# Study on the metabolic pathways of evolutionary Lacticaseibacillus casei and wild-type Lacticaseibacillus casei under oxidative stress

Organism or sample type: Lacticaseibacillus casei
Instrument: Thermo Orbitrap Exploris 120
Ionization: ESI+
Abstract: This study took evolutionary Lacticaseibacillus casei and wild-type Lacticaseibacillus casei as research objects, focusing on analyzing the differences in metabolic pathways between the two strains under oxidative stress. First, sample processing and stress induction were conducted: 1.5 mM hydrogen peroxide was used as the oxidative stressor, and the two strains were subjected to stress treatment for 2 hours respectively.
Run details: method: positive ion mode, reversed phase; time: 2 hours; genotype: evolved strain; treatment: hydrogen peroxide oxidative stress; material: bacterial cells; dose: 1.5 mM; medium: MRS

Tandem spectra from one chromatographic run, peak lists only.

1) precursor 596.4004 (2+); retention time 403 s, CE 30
129.055; 48
131.070; 59
133.086; 643
135.117; 49
137.132; 57
155.070; 133
167.144; 45
173.081; 46
177.112; 172
204.102; 123
289.251; 46
307.263; 1000
308.267; 141
309.279; 65

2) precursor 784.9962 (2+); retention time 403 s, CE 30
184.073; 152
309.279; 1000
310.282; 163
339.289; 74
437.236; 88
481.262; 99
525.288; 90
1243.689; 613
1244.689; 261
1287.726; 276
1288.727; 120
1331.825; 82
1375.853; 83
1419.876; 64

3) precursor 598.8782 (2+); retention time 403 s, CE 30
133.086; 327
263.237; 88
307.263; 397
311.295; 856
312.298; 163
741.382; 83
873.466; 1000
874.470; 336
915.560; 103
917.491; 348
918.498; 121
959.593; 134
1003.619; 135
1047.645; 93

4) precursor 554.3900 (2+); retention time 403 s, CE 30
133.086; 234
155.070; 55
177.112; 60
311.294; 1000
312.298; 154
785.414; 47

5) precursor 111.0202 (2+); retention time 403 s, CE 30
69.994; 65
78.999; 417
83.997; 147
88.004; 201
90.507; 1000
91.009; 74
91.505; 98
99.512; 531
100.510; 53
111.020; 668
115.964; 109
131.533; 53
133.975; 56
138.980; 71

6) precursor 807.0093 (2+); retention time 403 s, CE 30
309.279; 1000
310.283; 182
393.209; 78
437.235; 86
481.263; 108
525.287; 81
1287.716; 653
1288.719; 311
1331.748; 241
1332.747; 120
1375.861; 71
1419.880; 92
1463.900; 68
1595.977; 58

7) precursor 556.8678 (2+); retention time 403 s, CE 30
133.086; 149
311.295; 1000
312.298; 172
653.334; 49
785.414; 864
786.417; 273
829.440; 272
830.443; 76
875.570; 100
919.595; 115
963.627; 87
964.631; 48
1095.703; 112
1096.707; 50

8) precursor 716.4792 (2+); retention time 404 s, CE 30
155.071; 46
177.112; 104
195.123; 35
199.098; 33
265.253; 31
282.279; 194
287.148; 35
306.279; 814
309.279; 1000
310.282; 139
313.273; 137
339.289; 35
341.304; 75

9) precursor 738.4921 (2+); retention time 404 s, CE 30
155.070; 35
177.112; 101
239.149; 31
305.247; 33
309.279; 1000
310.282; 150
433.233; 147

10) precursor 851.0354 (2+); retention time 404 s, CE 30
184.073; 86
309.279; 1000
310.282; 166
437.236; 80
481.262; 101
525.288; 103
745.510; 85
789.535; 69
1375.770; 586
1376.766; 269
1419.810; 187
1420.826; 109
1463.902; 69
1507.922; 78

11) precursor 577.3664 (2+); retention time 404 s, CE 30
123.117; 98
133.086; 228
307.263; 409
311.295; 652
312.298; 295
829.440; 1000
830.443; 458
831.443; 97
873.465; 428
874.469; 188
915.563; 127
959.590; 149
1003.621; 97
1135.695; 109

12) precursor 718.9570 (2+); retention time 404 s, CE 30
184.073; 245
282.279; 170
308.294; 491
309.278; 1000
310.281; 173
437.237; 122
481.263; 102
577.518; 97
1111.609; 703
1112.611; 272
1155.638; 433
1156.637; 180
1419.877; 167
1420.867; 94

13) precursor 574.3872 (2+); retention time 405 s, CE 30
121.101; 103
123.117; 213
131.070; 104
133.086; 811
134.089; 95
155.070; 156
175.096; 94
177.112; 216
263.236; 139
292.302; 90
307.263; 1000
308.267; 501
309.275; 125
311.294; 231

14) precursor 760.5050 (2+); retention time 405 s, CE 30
177.112; 106
184.073; 562
239.148; 37
309.279; 1000
310.282; 138
313.274; 79
314.277; 35

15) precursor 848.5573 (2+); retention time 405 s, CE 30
177.112; 106
184.073; 45
186.058; 40
282.280; 54
283.284; 36
309.279; 1000
310.281; 133
666.638; 35
667.643; 149
668.648; 75
848.560; 172

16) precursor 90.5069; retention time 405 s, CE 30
44.049; 1000
72.081; 34

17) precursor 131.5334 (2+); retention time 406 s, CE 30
78.999; 88
86.096; 296
88.004; 111
90.507; 638
91.009; 42
91.505; 71
99.512; 509
100.014; 31
100.510; 60
111.020; 1000
111.522; 85
112.018; 118
131.533; 122

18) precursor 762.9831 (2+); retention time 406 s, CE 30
184.073; 564
309.279; 1000
310.282; 186
437.238; 82
481.266; 96
495.266; 99
525.289; 84
551.327; 180
607.390; 115
1199.662; 732
1200.662; 310
1243.694; 334
1244.694; 158
1507.936; 113

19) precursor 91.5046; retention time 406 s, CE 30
44.049; 705
45.053; 1000
54.540; 605
55.464; 632
55.872; 602

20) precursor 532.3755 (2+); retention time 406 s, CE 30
111.044; 49
133.086; 226
155.070; 62
177.112; 58
307.263; 156
311.294; 1000
312.298; 151
741.387; 464
742.387; 52
785.413; 313
827.517; 44
871.542; 74
915.565; 66
1047.644; 135

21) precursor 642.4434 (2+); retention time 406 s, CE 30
177.112; 241
221.139; 55
282.281; 85
289.252; 55
307.263; 1000
308.267; 147
309.278; 181
311.293; 101
351.289; 54
578.588; 68
624.595; 138
627.427; 83
961.520; 366
1005.540; 88

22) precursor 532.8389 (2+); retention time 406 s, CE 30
133.086; 245
155.070; 67
307.263; 188
311.294; 1000
312.298; 200
741.387; 610
742.392; 165
785.414; 397
786.416; 121
827.515; 60
871.538; 101
915.569; 83
1047.643; 170
1048.646; 80

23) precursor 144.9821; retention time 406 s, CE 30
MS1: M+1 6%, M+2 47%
62.929; 71
103.956; 370
121.966; 1000
131.962; 284
144.982; 802

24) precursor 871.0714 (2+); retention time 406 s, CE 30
177.112; 106
309.279; 1000
310.282; 184
311.293; 75
787.474; 44

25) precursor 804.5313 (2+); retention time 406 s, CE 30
177.112; 102
184.073; 37
309.279; 1000
310.282; 121

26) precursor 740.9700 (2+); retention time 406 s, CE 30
306.280; 127
309.279; 1000
310.282; 156
433.233; 66
437.236; 89
481.263; 74
1155.635; 672
1156.636; 324
1199.663; 345
1200.663; 150
1287.804; 67
1331.829; 65
1463.907; 97
1464.903; 81

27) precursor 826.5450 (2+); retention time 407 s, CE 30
177.112; 99
184.073; 83
262.253; 54
309.279; 1000
310.282; 156
311.294; 35

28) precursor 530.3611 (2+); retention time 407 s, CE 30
111.044; 137
119.086; 77
121.101; 101
123.117; 142
125.060; 66
131.070; 65
133.086; 665
135.117; 69
137.133; 63
155.070; 157
177.112; 173
263.237; 75
307.263; 1000
308.267; 213

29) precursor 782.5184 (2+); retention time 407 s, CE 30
155.070; 31
177.112; 80
184.073; 50
309.279; 1000
310.282; 145

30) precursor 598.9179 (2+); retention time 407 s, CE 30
133.086; 834
135.117; 105
137.132; 98
151.148; 69
177.112; 253
245.227; 80
263.237; 133
307.263; 1000
308.267; 229
311.294; 85
873.466; 545
874.469; 163
917.492; 178
918.489; 81

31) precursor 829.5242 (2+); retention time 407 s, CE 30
309.279; 1000
310.282; 196
437.236; 87
481.262; 97
525.290; 91
789.534; 72
829.517; 575
833.560; 72
1331.743; 542
1332.745; 344
1333.745; 111
1375.786; 185
1376.792; 127
1419.874; 70

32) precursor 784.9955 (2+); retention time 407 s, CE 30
184.073; 190
264.269; 69
309.279; 1000
310.283; 155
339.289; 104
437.237; 78
481.263; 84
525.289; 72
1243.690; 645
1244.688; 288
1287.723; 251
1288.727; 102
1331.824; 67
1551.965; 63

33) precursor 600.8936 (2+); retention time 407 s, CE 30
133.086; 463
135.117; 116
177.112; 145
263.238; 89
307.263; 276
311.295; 1000
312.298; 211
476.387; 85
585.418; 148
586.421; 91
877.498; 669
878.502; 212
921.522; 172
963.627; 75

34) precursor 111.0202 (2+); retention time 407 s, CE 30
69.994; 59
78.999; 362
83.997; 128
88.004; 223
90.507; 1000
91.009; 44
91.505; 83
99.512; 473
100.510; 43
111.020; 636
115.964; 108
131.533; 57
133.975; 42
138.980; 59

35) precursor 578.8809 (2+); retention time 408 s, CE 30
133.086; 302
177.112; 98
307.263; 430
309.279; 230
311.294; 381
323.294; 176
829.440; 99
833.471; 1000
834.475; 291
877.497; 329
878.500; 104
919.594; 109
963.619; 126
1135.693; 84

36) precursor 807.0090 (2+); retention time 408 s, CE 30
184.073; 110
309.279; 1000
310.282; 152
393.211; 64
437.237; 70
481.259; 89
525.285; 78
745.508; 61
789.533; 69
1287.715; 609
1288.720; 300
1331.748; 217
1332.755; 117
1375.855; 64

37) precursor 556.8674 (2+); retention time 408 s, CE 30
133.086; 275
307.263; 368
311.294; 606
785.414; 495
786.416; 150
789.444; 1000
790.447; 281
829.439; 144
833.469; 419
875.570; 157
919.593; 165
963.619; 129
1091.667; 232
1095.699; 158

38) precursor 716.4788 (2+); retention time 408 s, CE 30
155.070; 39
177.112; 82
195.123; 36
239.149; 33
282.279; 214
306.279; 871
309.279; 1000
310.282; 121
313.273; 156
339.290; 31
341.306; 74
575.501; 31
716.477; 205

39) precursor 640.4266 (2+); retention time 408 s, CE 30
133.086; 579
137.132; 49
155.070; 111
167.143; 46
173.081; 40
175.097; 45
177.112; 151
245.227; 38
289.251; 47
307.263; 1000
308.266; 136
309.279; 58
621.598; 63
622.609; 113

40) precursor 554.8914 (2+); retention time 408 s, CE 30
123.117; 137
133.086; 935
177.112; 263
307.263; 1000
308.266; 213
311.294; 578
312.297; 132
785.412; 773
786.414; 216
829.440; 423
830.442; 126
915.568; 117
959.587; 100
1091.671; 161

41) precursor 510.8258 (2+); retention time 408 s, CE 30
109.101; 133
133.086; 452
283.175; 129
307.263; 286
311.294; 1000
312.297; 190
697.361; 892
698.364; 246
741.387; 751
742.390; 218
827.510; 151
871.534; 139
1003.619; 374
1004.622; 198

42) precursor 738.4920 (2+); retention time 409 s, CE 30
177.112; 99
239.149; 31
309.279; 1000
310.282; 138
433.232; 171
457.232; 41

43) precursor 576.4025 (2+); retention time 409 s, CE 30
121.101; 87
123.117; 168
133.086; 874
137.133; 85
177.112; 240
292.300; 73
307.263; 1000
308.267; 133
311.293; 116
334.241; 192
352.251; 227
829.439; 433
873.463; 146
915.564; 74

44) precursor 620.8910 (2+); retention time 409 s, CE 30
133.086; 288
307.263; 651
308.267; 130
602.436; 92
741.374; 74
785.410; 83
917.491; 1000
918.494; 276
959.592; 86
961.520; 263
962.525; 90
1003.620; 136
1047.641; 134
1091.671; 91

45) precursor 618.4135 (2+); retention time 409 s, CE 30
131.070; 82
133.086; 566
135.117; 72
155.070; 122
177.112; 135
295.119; 88
307.263; 1000
308.128; 84
308.266; 200
309.276; 72
322.143; 100
585.420; 108
600.436; 647
601.436; 261

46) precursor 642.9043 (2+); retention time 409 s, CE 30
307.263; 643
308.266; 102
309.278; 101
624.588; 88
785.395; 96
873.459; 82
961.518; 1000
962.520; 340
1003.624; 145
1005.543; 243
1006.545; 93
1047.646; 173
1091.667; 148
1135.683; 106

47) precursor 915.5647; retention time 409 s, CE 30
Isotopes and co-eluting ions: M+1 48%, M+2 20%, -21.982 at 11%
133.086; 6
309.278; 8
311.294; 31
312.298; 12
915.564; 1000

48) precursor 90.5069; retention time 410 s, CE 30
44.049; 1000

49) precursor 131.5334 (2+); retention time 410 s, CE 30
78.999; 93
86.096; 306
88.004; 119
90.507; 613
91.009; 41
91.505; 59
99.512; 492
100.014; 32
100.510; 59
111.020; 1000
111.522; 87
112.018; 112
131.533; 133
138.980; 32

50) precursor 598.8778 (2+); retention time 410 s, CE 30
133.086; 404
137.132; 81
177.112; 87
263.236; 136
307.263; 720
308.266; 136
873.466; 1000
874.468; 276
917.491; 337
918.499; 104
959.595; 122
1003.614; 124
1047.642; 95
1179.722; 99

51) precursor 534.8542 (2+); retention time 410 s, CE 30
133.086; 120
307.263; 359
311.294; 293
741.388; 286
745.418; 1000
746.424; 251
785.410; 106
789.444; 573
790.448; 146
831.540; 124
875.571; 126
919.600; 105
1047.649; 118
1051.675; 225

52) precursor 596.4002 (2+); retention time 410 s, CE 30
125.060; 40
129.055; 46
131.070; 65
133.086; 589
135.117; 38
149.133; 36
155.070; 140
175.097; 38
177.112; 151
204.101; 117
245.226; 47
307.263; 1000
308.267; 172
309.276; 43

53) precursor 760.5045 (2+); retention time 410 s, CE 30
177.112; 91
184.073; 880
239.149; 33
309.279; 1000
310.281; 142
313.273; 128
314.277; 49
760.515; 239

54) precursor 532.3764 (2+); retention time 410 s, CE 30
123.117; 128
131.071; 76
133.086; 1000
137.132; 69
177.112; 279
245.226; 72
307.263; 951
308.266; 129
311.294; 471
312.298; 66
741.388; 365
785.415; 230
871.535; 77
1047.654; 121

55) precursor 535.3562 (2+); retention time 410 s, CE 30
149.045; 189
281.051; 504
299.062; 347
307.263; 343
311.294; 217
415.037; 275
741.389; 202
745.419; 1000
746.422; 361
789.444; 586
790.447; 201
875.572; 113
1047.645; 110
1051.673; 163

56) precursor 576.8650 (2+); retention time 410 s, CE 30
123.117; 164
133.086; 549
177.112; 147
307.263; 943
308.266; 177
334.241; 188
352.251; 161
829.439; 1000
830.442; 320
873.464; 446
874.469; 128
915.566; 130
959.591; 160
1135.694; 117

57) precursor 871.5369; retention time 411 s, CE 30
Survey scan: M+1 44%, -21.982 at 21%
133.086; 10
309.278; 14
311.294; 17
312.298; 6
871.538; 1000

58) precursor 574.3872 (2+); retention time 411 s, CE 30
121.101; 76
123.117; 109
131.071; 81
133.086; 608
135.117; 62
137.132; 64
155.070; 136
177.112; 156
199.097; 54
245.227; 66
263.237; 63
307.263; 1000
308.267; 210
309.276; 65

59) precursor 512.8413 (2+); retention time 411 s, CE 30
109.101; 125
133.086; 135
307.263; 313
311.294; 379
697.362; 398
701.392; 1000
702.395; 334
741.388; 212
745.418; 730
746.421; 264
831.542; 135
1003.620; 206
1007.649; 366
1008.651; 205

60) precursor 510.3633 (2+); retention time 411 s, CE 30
109.101; 250
121.101; 83
123.117; 123
131.070; 87
133.086; 1000
137.132; 72
177.112; 297
307.263; 749
308.267; 106
311.294; 561
312.298; 101
697.361; 314
741.386; 275
1003.617; 132

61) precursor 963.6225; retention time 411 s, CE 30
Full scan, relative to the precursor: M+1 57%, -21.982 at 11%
107.061; 6
107.071; 45
963.620; 1000

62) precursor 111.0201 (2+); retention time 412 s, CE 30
69.994; 65
78.999; 383
83.997; 139
88.004; 226
90.507; 1000
91.009; 62
91.504; 65
99.512; 565
100.510; 38
111.020; 661
115.964; 119
131.533; 73
133.975; 61
138.980; 71

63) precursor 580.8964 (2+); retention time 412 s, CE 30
133.086; 144
177.113; 51
307.262; 80
311.294; 1000
312.298; 174
701.395; 52
833.471; 798
834.476; 226
877.495; 170
878.497; 53
923.625; 76
967.653; 78
1137.695; 97
1143.759; 52

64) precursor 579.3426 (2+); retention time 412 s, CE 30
133.086; 118
177.054; 21
177.112; 38
307.263; 74
309.277; 18
311.294; 292
312.298; 124
579.342; 1000
833.470; 102
834.474; 45
877.490; 37
919.584; 16
1135.696; 84
1136.702; 42

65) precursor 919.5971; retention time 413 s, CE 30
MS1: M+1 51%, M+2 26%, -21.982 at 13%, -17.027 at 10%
918.571; 5
919.108; 7
919.594; 1000
919.975; 7
920.072; 8

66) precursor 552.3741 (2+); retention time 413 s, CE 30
123.117; 87
133.086; 320
177.112; 97
307.263; 674
308.265; 96
653.329; 62
785.413; 1000
786.415; 78
827.516; 65
829.439; 625
871.537; 123
915.564; 134
959.591; 149
1091.666; 212

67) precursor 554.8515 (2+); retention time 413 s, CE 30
123.117; 66
133.086; 285
307.263; 531
308.267; 117
785.413; 1000
786.417; 245
827.516; 64
829.440; 573
830.444; 173
871.538; 117
915.566; 148
959.583; 113
1091.670; 174
1092.674; 79

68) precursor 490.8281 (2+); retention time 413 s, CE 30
109.101; 175
123.117; 102
133.086; 88
307.263; 343
311.294; 116
653.333; 140
657.367; 988
658.370; 260
701.392; 1000
702.396; 263
787.516; 82
959.588; 151
963.622; 629
964.623; 270

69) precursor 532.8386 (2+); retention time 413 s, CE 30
133.086; 218
307.263; 493
308.266; 167
741.387; 1000
742.389; 367
785.413; 771
786.416; 283
827.513; 120
871.537; 152
872.539; 85
915.562; 117
916.572; 90
1047.644; 292
1048.646; 177

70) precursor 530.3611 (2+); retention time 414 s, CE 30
111.044; 117
123.117; 115
125.059; 58
131.070; 87
133.086; 598
155.070; 172
161.133; 55
173.081; 65
177.112; 186
245.227; 84
263.238; 70
307.263; 1000
308.266; 212
309.277; 64

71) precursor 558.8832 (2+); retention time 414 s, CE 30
133.086; 110
307.262; 58
311.294; 1000
312.297; 160
657.370; 53
789.444; 819
790.447; 223
833.470; 210
834.472; 75
879.601; 72
923.629; 76
967.652; 56
1093.676; 94
1099.738; 57

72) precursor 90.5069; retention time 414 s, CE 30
44.007; 33
44.049; 1000
45.053; 46
72.081; 36

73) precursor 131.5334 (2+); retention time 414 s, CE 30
78.999; 109
86.096; 314
88.004; 121
90.507; 772
91.009; 41
91.505; 83
99.512; 525
100.014; 33
100.510; 62
111.020; 1000
111.522; 79
112.018; 116
131.533; 112
138.980; 32

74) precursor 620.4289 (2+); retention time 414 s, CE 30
131.070; 61
133.086; 768
137.132; 77
149.133; 63
167.143; 49
177.112; 205
245.227; 55
264.268; 112
289.252; 59
307.263; 1000
308.267; 109
309.279; 103
602.436; 196
917.488; 95

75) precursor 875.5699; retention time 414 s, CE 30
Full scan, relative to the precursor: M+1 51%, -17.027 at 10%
875.120; 7
875.210; 5
875.568; 1000
876.019; 9

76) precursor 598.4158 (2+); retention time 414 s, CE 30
131.070; 81
133.086; 766
147.117; 41
167.144; 43
175.096; 41
177.112; 259
245.227; 52
307.263; 1000
308.267; 145
309.279; 57
333.277; 40
351.289; 44
873.470; 101
917.488; 48

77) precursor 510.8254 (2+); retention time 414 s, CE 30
109.101; 235
123.117; 126
133.086; 585
177.112; 193
307.263; 712
308.267; 132
697.360; 1000
698.364; 196
741.387; 929
742.390; 233
827.509; 159
871.539; 183
1003.616; 496
1004.620; 226

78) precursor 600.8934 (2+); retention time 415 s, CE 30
133.086; 226
135.117; 175
137.132; 113
149.132; 132
263.237; 176
266.154; 128
307.263; 435
476.387; 111
585.418; 208
586.421; 123
877.497; 1000
878.498; 309
921.522; 339
922.525; 111

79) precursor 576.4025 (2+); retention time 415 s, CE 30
121.101; 86
123.117; 141
131.070; 71
133.086; 818
177.112; 222
245.226; 71
264.269; 68
292.300; 78
307.263; 1000
308.267; 142
334.241; 209
352.252; 205
829.441; 238
873.463; 105

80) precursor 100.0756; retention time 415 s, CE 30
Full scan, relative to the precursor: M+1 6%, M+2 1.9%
59.060; 38
100.076; 1000

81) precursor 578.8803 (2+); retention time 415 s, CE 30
133.086; 212
177.112; 91
307.263; 461
308.266; 82
311.295; 258
833.471; 1000
834.474; 311
875.571; 81
877.497; 393
878.501; 124
919.595; 113
963.624; 118
1007.645; 75
1139.729; 87

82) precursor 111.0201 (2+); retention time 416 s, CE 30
69.994; 55
78.999; 410
83.997; 144
88.004; 240
90.507; 1000
91.009; 56
91.505; 99
99.512; 528
100.510; 45
111.020; 597
115.964; 104
131.533; 57
133.975; 51
138.980; 82

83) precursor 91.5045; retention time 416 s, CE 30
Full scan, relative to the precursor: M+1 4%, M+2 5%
45.053; 1000
50.991; 648
68.886; 518
89.863; 489

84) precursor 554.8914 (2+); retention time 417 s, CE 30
121.102; 84
123.117; 117
131.070; 82
133.086; 918
134.089; 54
135.117; 56
177.112; 276
221.138; 54
245.225; 79
307.263; 1000
308.266; 202
309.277; 52
785.410; 80
829.439; 68

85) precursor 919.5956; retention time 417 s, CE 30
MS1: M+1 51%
918.575; 19
919.106; 7
919.594; 1000
919.978; 6
920.073; 8

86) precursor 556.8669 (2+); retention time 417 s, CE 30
133.086; 179
307.263; 414
308.266; 93
311.294; 160
312.297; 76
657.369; 81
789.445; 1000
790.448; 336
833.469; 517
834.475; 181
919.599; 93
963.622; 86
1095.699; 115
1096.701; 76

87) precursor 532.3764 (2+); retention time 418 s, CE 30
121.101; 93
123.117; 110
131.070; 76
133.086; 987
134.090; 73
135.116; 65
137.133; 58
147.117; 56
161.133; 59
177.112; 289
245.226; 87
307.263; 1000
308.267; 223
741.387; 83

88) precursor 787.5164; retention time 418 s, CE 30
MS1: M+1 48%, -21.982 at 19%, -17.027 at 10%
124.087; 34
125.071; 10
184.073; 102
185.077; 6
787.516; 1000

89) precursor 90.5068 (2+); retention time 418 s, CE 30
44.049; 1000
88.004; 45

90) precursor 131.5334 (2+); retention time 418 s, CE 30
69.994; 32
78.999; 113
86.096; 368
88.004; 120
90.507; 798
91.009; 42
91.505; 105
99.512; 550
100.510; 68
111.020; 1000
111.522; 95
112.018; 112
131.533; 121
138.980; 33

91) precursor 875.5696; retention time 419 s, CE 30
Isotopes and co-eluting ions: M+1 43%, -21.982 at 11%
874.560; 13
875.120; 7
875.212; 6
875.569; 1000
876.018; 8
